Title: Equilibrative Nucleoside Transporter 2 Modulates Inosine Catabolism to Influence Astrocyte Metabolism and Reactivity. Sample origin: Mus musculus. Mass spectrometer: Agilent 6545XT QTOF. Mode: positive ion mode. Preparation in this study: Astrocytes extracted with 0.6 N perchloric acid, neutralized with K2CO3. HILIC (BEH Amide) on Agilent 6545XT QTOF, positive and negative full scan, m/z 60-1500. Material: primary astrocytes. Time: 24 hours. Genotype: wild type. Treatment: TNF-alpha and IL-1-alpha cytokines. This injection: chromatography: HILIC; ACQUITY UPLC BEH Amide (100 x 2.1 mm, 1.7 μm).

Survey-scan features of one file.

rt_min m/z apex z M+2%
3.75 644.930 1.3e3 - -
3.75 734.919 1.2e3 - -
3.75 128.953 1.8e4 - -
3.75 308.933 7.3e3 1 -
3.75 300.945 7.2e3 1 11
3.75 218.942 3.6e3 - -
3.75 472.939 2.1e3 - -
3.75 570.915 1.8e3 - -
3.75 562.928 1.6e3 - -
3.75 488.913 1.5e3 - -
3.75 652.917 1.5e3 - -
3.75 480.925 1.4e3 - -
3.76 136.940 1.4e4 1 12
3.76 324.907 4.0e3 - -
3.76 316.919 2.4e3 - -
3.76 78.956 1.6e3 - -
3.77 144.927 2.4e4 - -
3.77 332.894 1.4e3 - -
3.77 146.926 1.4e3 - -
3.78 348.868 1.5e3 - -
3.79 160.901 2.5e4 - -
3.80 94.930 3.3e3 - -
3.80 162.899 2.4e3 - -
3.81 176.875 9.2e3 - -
3.82 266.865 1.6e3 - -
3.84 306.857 1.6e3 - -
3.85 178.873 2.0e3 - -
3.85 322.831 1.6e3 - -
3.85 388.803 1.3e3 - -
3.86 404.776 1.5e3 - -
3.88 338.806 1.3e3 - -
3.90 282.839 1.5e3 - -
3.92 298.813 1.3e3 - -
4.00 146.118 2.4e4 1 -
4.00 87.045 6.1e3 - -
4.01 84.045 8.1e4 1 -
4.01 130.050 2.5e4 1 -
4.01 102.055 2.7e3 - -
4.01 56.049 1.6e3 - -
4.04 86.060 2.6e3 - -
